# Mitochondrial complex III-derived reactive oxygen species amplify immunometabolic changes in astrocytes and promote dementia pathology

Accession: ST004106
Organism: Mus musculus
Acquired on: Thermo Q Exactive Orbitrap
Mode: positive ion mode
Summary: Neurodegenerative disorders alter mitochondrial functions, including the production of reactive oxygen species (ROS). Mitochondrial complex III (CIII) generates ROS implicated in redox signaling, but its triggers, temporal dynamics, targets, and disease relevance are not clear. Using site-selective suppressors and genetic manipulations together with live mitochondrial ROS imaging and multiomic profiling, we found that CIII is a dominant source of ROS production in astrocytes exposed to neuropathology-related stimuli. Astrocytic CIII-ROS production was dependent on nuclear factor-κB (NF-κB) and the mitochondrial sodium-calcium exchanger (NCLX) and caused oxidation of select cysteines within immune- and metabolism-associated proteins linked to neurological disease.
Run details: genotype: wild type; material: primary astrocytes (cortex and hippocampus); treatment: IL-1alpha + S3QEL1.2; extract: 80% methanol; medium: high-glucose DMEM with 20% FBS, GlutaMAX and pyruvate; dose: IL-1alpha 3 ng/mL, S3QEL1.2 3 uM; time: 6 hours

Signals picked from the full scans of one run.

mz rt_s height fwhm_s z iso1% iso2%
151.047 633 2.9e5 9 - - -
80.049 633 8.8e4 11 - - -
172.073 634 4.1e5 13 - - -
130.037 634 3.4e5 8 - - -
332.095 634 2.9e5 6 - - -
656.068 634 2.6e5 14 - - -
608.056 634 1.0e5 11 - - -
82.065 634 8.7e4 14 - - -
130.064 635 2.9e5 12 - - -
420.014 635 2.5e5 13 - - -
152.031 635 2.3e5 8 - - -
557.052 635 2.0e5 12 - - -
130.090 635 9.3e4 14 - - -
662.060 636 4.0e5 9 - - -
201.015 636 3.2e5 16 - - -
86.060 636 2.7e5 31 - - -
130.037 636 2.2e5 13 - - -
295.000 636 1.8e5 5 - - -
189.030 636 1.7e5 7 - - -
181.037 638 4.2e5 23 - - -
88.063 638 1.3e5 16 - - -
146.980 639 1.8e5 13 - - -
549.064 639 1.4e5 8 - - -
211.012 639 1.3e5 12 - - -
312.546 639 4.7e4 7 - - -
88.076 639 3.7e4 7 - - -
79.450 640 2.2e5 11 - - -
148.096 640 1.3e5 27 - - -
138.055 640 1.2e5 17 - - -
871.077 640 1.2e5 7 - - -
876.069 640 1.1e5 11 - - -
142.050 640 1.1e5 27 - - -
316.982 640 1.1e5 9 - - -
293.106 640 9.1e4 7 - - -
323.181 640 4.8e4 8 - - -
142.123 641 1.7e5 418 - - -
127.039 641 1.4e5 7 - - -
78.784 641 1.3e5 12 - - -
79.672 641 1.2e5 13 - - -
130.011 641 4.4e4 8 - - -
302.070 642 1.8e5 11 - - -
185.959 642 1.0e5 11 - - -
147.033 642 7.7e4 7 - - -
139.050 642 6.3e4 6 - - -
147.060 643 9.6e4 5 - - -
154.980 643 7.1e4 8 - - -
198.965 645 1.1e5 12 - - -
192.065 645 6.9e4 8 - - -
168.043 646 2.0e5 11 - - -
201.054 646 1.4e5 8 - - -
258.118 646 1.0e5 13 - - -
145.049 646 9.5e4 13 - - -
358.146 646 7.7e4 8 - - -
264.053 646 7.5e4 8 - - -
73.788 646 6.1e4 11 - - -
811.111 646 6.1e4 12 - - -
322.106 646 3.5e4 9 - - -
87.055 647 2.0e5 13 - - -
116.034 647 1.8e5 14 - - -
152.983 647 1.2e5 11 - - -
198.088 647 1.1e5 6 - - -
157.061 647 7.9e4 12 - - -
155.042 648 4.0e5 13 - - -
675.102 648 2.5e5 8 2 63 -
233.113 648 2.4e5 26 - - -
288.105 648 2.1e5 12 - - -
542.068 648 2.1e5 13 - - -
182.033 648 1.7e5 12 - - -
73.789 648 1.6e5 11 - - -
371.550 648 1.4e5 12 - - -
708.078 648 1.2e5 11 - - -
390.050 648 1.1e5 11 - - -
120.081 648 1.1e5 8 - - -
105.074 648 9.6e4 19 - - -
209.103 648 9.6e4 6 - - -
120.003 648 7.1e4 6 - - -
140.034 648 6.3e4 9 - - -
82.945 648 6.1e4 13 - - -
93.066 648 5.7e4 7 - - -
74.060 649 4.4e5 26 - - -
199.056 649 2.5e5 9 - - -
320.091 649 1.9e5 12 - - -
181.108 649 1.1e5 12 - - -
384.548 649 1.1e5 7 - - -
241.154 649 1.0e5 12 - - -
219.047 649 9.7e4 7 - - -
214.067 649 9.6e4 13 - - -
418.155 649 6.6e4 6 - - -
812.610 649 6.2e4 14 - - -
108.044 649 3.3e4 8 - - -
239.139 651 4.5e5 21 - - -
451.074 651 2.9e5 9 - - -
349.117 651 2.7e5 20 - - -
210.087 651 2.7e5 13 - - -
228.111 651 2.4e5 11 - - -
323.144 651 2.1e5 11 - - -
320.036 651 2.1e5 11 - - -
189.087 651 2.1e5 12 - - -
391.283 651 2.0e5 53 - - -
687.100 651 1.9e5 11 - - -
173.021 651 1.9e5 9 - - -
325.112 651 1.6e5 12 - - -
80.948 651 1.6e5 13 - - -
77.036 651 1.3e5 9 - - -
179.092 651 1.1e5 23 - - -
350.101 651 1.1e5 9 - - -
362.132 651 1.1e5 7 - - -
154.016 651 1.0e5 5 - - -
313.052 651 9.6e4 9 - - -
145.061 651 9.4e4 12 - - -
313.064 651 9.3e4 5 - - -
127.058 651 8.4e4 17 - - -
732.607 651 7.7e4 18 - - -
185.053 651 7.5e4 7 - - -
248.058 651 7.5e4 12 - - -
200.068 651 6.9e4 9 - - -
195.003 652 4.6e5 11 - - -
204.134 652 3.6e5 11 - - -
156.070 652 3.0e5 9 - - -
246.156 652 2.6e5 12 - - -
146.045 652 2.5e5 14 - - -
413.102 652 2.4e5 8 - - -
76.042 652 2.0e5 6 - - -
901.152 652 2.0e5 7 - - -
273.108 652 1.8e5 11 - - -
265.069 652 1.6e5 12 - - -
346.124 652 1.4e5 8 - - -
345.126 652 1.3e5 8 - - -
288.118 652 1.2e5 20 - - -
244.078 652 1.1e5 9 - - -
385.041 652 9.8e4 7 - - -
282.064 652 9.6e4 12 - - -
112.087 652 8.9e4 20 - - -
580.588 652 7.8e4 5 - - -
155.010 652 7.1e4 11 - - -
154.044 653 3.2e5 200 - - -
105.042 653 3.0e5 20 - - -
343.075 653 2.4e5 11 - - -
220.063 653 2.3e5 12 - - -
122.027 653 2.0e5 14 - - -
158.165 653 1.6e5 19 - - -
289.048 653 1.5e5 14 - - -
879.171 653 1.5e5 11 - - -
440.175 653 1.4e5 11 - - -
364.117 653 1.3e5 12 - - -
294.040 653 1.3e5 13 - - -
782.567 653 1.2e5 19 - - -
115.095 653 1.1e5 17 - - -
217.060 653 9.1e4 12 - - -
156.592 653 7.7e4 8 - - -
77.281 653 7.6e4 7 - - -
836.615 653 3.8e4 9 - - -
188.040 654 1.4e5 9 - - -
668.157 654 1.3e5 5 - - -
387.051 654 1.2e5 11 - - -
732.552 654 1.1e5 19 - - -
119.058 654 1.1e5 13 - - -
342.072 654 8.7e4 7 - - -
427.151 654 8.1e4 8 - - -
362.101 654 7.7e4 8 - - -
107.047 655 3.9e5 8 - - -
475.083 655 3.4e5 8 - - -
185.032 655 3.2e5 13 - - -
184.180 655 3.2e5 97 - - -
261.144 655 2.7e5 8 - - -
218.150 655 2.5e5 12 - - -
448.117 655 1.9e5 8 - - -
810.598 655 1.8e5 20 1 60 -
381.079 655 1.7e5 13 - - -
255.043 655 1.7e5 9 - - -
263.074 655 1.4e5 9 - - -
311.123 655 1.3e5 9 - - -
276.000 655 1.3e5 11 - - -
250.051 655 1.2e5 6 - - -
786.598 655 1.1e5 18 1 60 -
178.059 655 1.1e5 15 - - -
470.099 655 1.1e5 6 - - -
400.097 655 9.1e4 6 - - -
248.160 655 7.1e4 11 - - -
213.094 655 6.8e4 17 - - -
125.107 655 4.2e4 21 - - -
338.104 656 3.2e5 8 - - -
234.077 656 2.8e5 12 - - -
184.027 656 2.7e5 7 - - -
146.165 656 2.7e5 21 - - -
277.038 656 2.2e5 7 - - -
128.032 656 1.7e5 11 - - -
191.040 656 1.4e5 9 - - -
448.165 656 1.3e5 7 - - -
163.053 656 1.0e5 19 - - -
312.177 656 1.0e5 15 - - -
88.076 656 9.7e4 14 - - -
568.184 656 9.0e4 12 - - -
358.003 656 8.4e4 6 - - -
237.196 656 7.0e4 5 - - -
250.093 658 4.8e5 9 - - -
157.074 658 4.7e5 17 - - -
147.112 658 4.7e5 12 - - -
190.107 658 4.0e5 18 - - -
274.089 658 3.7e5 8 - - -
